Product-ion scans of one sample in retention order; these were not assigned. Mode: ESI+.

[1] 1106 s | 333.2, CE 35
mz, Height
237.4, 6
238.2, 21
255.5, 6
256.1, 9
280.1, 14
297.1, 8
298.0, 100
315.2, 10

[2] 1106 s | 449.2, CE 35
mz, Height
131.0, 18
132.1, 98
133.2, 100
283.0, 6
294.4, 4
299.1, 7
300.2, 6
317.2, 10
318.1, 15
328.1, 4
368.1, 4
385.8, 6
387.3, 5
403.0, 9
404.2, 11
405.3, 6
413.3, 9
430.6, 8
431.3, 40
439.9, 15

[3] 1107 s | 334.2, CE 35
mz, Height
238.4, 5
239.2, 22
257.1, 12
281.1, 13
298.4, 12
299.0, 100
316.1, 15
317.2, 4

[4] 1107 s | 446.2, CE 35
mz, Height
130.1, 16
131.1, 61
132.0, 100
133.1, 41
279.1, 4
315.2, 7
316.1, 15
317.4, 8
396.8, 5
401.1, 14
402.3, 10
428.2, 5
429.3, 36
430.3, 7
432.3, 5
438.0, 6

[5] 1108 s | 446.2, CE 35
mz, Height
130.0, 12
131.0, 53
132.1, 100
133.1, 57
171.1, 7
316.0, 12
317.1, 13
318.2, 5
402.3, 6
403.3, 6
429.4, 9
430.3, 10
431.3, 6

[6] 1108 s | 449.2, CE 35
mz, Height
131.0, 24
132.1, 90
133.1, 100
299.2, 7
317.2, 14
318.2, 9
386.0, 5
387.2, 6
402.4, 7
403.3, 11
404.3, 12
405.1, 5
417.2, 5
430.7, 14
431.3, 36
439.6, 13
440.2, 7

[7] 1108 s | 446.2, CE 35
mz, Height
130.1, 14
131.0, 63
132.0, 100
133.1, 45
315.1, 4
316.0, 12
317.1, 7
328.2, 5
401.3, 15
402.3, 13
403.2, 8
428.5, 9
429.3, 26

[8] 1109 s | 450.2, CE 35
mz, Height
132.0, 48
133.1, 100
279.1, 5
300.0, 7
318.3, 16
341.6, 7
382.3, 5
387.2, 6
390.3, 4
404.1, 10
405.3, 10
414.2, 5
418.3, 6
432.3, 42
433.2, 6
434.1, 7
440.8, 11
441.5, 7

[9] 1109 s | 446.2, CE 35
mz, Height
129.1, 12
130.1, 34
131.1, 94
132.0, 100
133.1, 36
309.3, 5
313.9, 8
315.3, 10
316.3, 15
327.2, 4
334.8, 6
356.8, 5
359.0, 4
364.7, 8
365.3, 7
367.6, 7
378.1, 8
382.2, 4
383.2, 12
384.6, 5
386.5, 4
398.4, 4
400.1, 34
401.2, 24
414.4, 4
423.3, 5
427.7, 22
428.3, 61
429.4, 12
430.9, 9
436.2, 6
437.1, 12

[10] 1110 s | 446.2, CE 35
mz, Height
130.1, 10
131.1, 59
132.1, 100
133.1, 67
171.1, 14
279.3, 4
298.2, 4
299.2, 4
316.2, 11
317.1, 13
318.1, 5
385.2, 7
401.2, 8
402.2, 11
403.2, 9
404.3, 4
428.5, 7
429.3, 15
430.2, 19
431.3, 11
437.9, 4
438.7, 4

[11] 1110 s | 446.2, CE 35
mz, Height
130.0, 20
131.1, 79
132.1, 100
133.1, 57
211.1, 4
296.3, 5
299.2, 5
300.4, 4
315.1, 7
316.1, 8
317.1, 8
335.2, 4
340.2, 5
344.7, 5
365.1, 5
366.2, 4
379.2, 6
384.0, 6
399.3, 4
401.3, 33
402.2, 24
403.3, 6
426.6, 5
429.2, 60
430.2, 10
430.9, 5
438.1, 16
439.0, 7

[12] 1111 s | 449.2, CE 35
mz, Height
131.1, 15
132.1, 79
133.1, 100
184.3, 4
212.2, 5
281.4, 7
297.5, 4
300.2, 9
317.2, 13
318.1, 5
325.2, 7
330.0, 5
360.5, 5
381.1, 8
386.0, 12
389.4, 5
403.1, 34
404.4, 24
413.3, 10
417.0, 8
430.3, 12
431.2, 86
432.3, 13
433.1, 4
439.7, 17
440.9, 8

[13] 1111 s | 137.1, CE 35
mz, Height
90.0, 100
95.0, 6
118.9, 4
120.0, 6

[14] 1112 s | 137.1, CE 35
mz, Height
81.1, 6
89.0, 30
90.0, 100
91.0, 10
95.1, 8
119.0, 8
120.0, 10

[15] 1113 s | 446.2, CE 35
mz, Height
130.9, 22
132.0, 32
133.1, 29
184.4, 6
262.2, 5
280.5, 5
289.2, 5
327.2, 5
329.4, 4
342.2, 5
343.4, 5
358.5, 6
359.5, 5
367.3, 14
370.8, 7
377.5, 6
380.7, 4
383.4, 5
385.3, 27
386.5, 9
396.8, 4
402.1, 43
403.2, 46
404.2, 11
412.1, 11
416.6, 8
418.6, 8
420.7, 5
424.6, 5
425.4, 5
429.1, 8
430.2, 100
431.5, 10
438.4, 7

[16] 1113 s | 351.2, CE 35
mz, Height
123.1, 5
147.2, 6
168.0, 13
168.9, 22
169.9, 9
177.1, 7
191.2, 5
234.2, 4
279.2, 5
306.4, 11
307.2, 28
308.2, 27
309.3, 6
311.2, 45
312.3, 26
314.3, 9
317.3, 5
318.2, 14
322.5, 5
329.0, 52
330.1, 34
330.8, 4
335.2, 100
336.0, 85
336.8, 13
344.1, 14

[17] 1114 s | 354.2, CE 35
mz, Height
123.1, 6
144.0, 11
168.9, 23
170.0, 24
175.2, 5
191.2, 6
236.3, 8
253.3, 5
265.1, 4
280.3, 6
291.1, 7
292.3, 6
307.2, 29
308.1, 25
309.2, 44
310.3, 6
312.4, 8
313.3, 12
318.5, 4
321.4, 4
322.3, 8
329.6, 9
330.4, 11
331.2, 12
332.2, 7
336.2, 100
337.1, 68
338.2, 5
345.1, 10
345.9, 5

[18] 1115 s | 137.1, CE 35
mz, Height
81.0, 6
89.1, 30
90.0, 100
91.1, 9
95.0, 5
119.0, 9
120.0, 9

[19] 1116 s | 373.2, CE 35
mz, Height
119.2, 5
169.2, 5
238.6, 7
239.2, 5
255.8, 5
257.2, 19
286.2, 14
287.2, 9
312.3, 7
315.1, 4
328.5, 8
329.4, 10
330.2, 11
331.3, 8
339.0, 10
340.0, 21
343.3, 4
356.4, 9
357.2, 100
358.0, 38
359.0, 6
366.4, 9

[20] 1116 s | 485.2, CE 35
mz, Height
361.1, 100
362.2, 25
363.2, 5
439.2, 11
440.2, 7
466.4, 9
467.2, 19

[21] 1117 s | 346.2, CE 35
mz, Height
256.2, 16
257.0, 100
312.7, 23
329.6, 6
330.3, 8
330.9, 20

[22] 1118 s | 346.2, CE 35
mz, Height
256.0, 100
311.7, 20
329.7, 22

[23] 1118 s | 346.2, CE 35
mz, Height
254.3, 14
255.1, 100
310.7, 24
328.6, 28

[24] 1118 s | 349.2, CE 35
mz, Height
257.2, 34
258.1, 100
275.1, 5
303.2, 4
304.3, 4
313.4, 17
314.0, 10
330.3, 5
331.2, 20
331.9, 19

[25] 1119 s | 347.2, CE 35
mz, Height
255.2, 19
256.0, 100
310.9, 7
311.7, 21
329.6, 22

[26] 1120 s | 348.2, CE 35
mz, Height
256.3, 26
257.1, 100
311.6, 5
312.8, 18
330.7, 26

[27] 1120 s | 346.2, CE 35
mz, Height
254.9, 100
310.7, 22
328.7, 20

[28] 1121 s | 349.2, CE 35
mz, Height
257.2, 32
258.1, 100
275.2, 7
304.1, 6
312.1, 4
313.6, 28
330.4, 7
331.2, 14
332.0, 22

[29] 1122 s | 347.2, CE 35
mz, Height
255.4, 38
256.0, 100
310.9, 6
311.7, 24
329.3, 9
329.9, 16

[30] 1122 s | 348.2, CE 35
mz, Height
256.0, 21
257.0, 100
311.9, 7
312.7, 22
330.0, 10
331.0, 17

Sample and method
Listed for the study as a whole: Medicago truncatula, blank sample
Instrument: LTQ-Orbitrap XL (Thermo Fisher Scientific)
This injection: tissue: shoot; cultivar: Jemalong A17; organism: Medicago truncatula; treatment: 13C-labeled
Project: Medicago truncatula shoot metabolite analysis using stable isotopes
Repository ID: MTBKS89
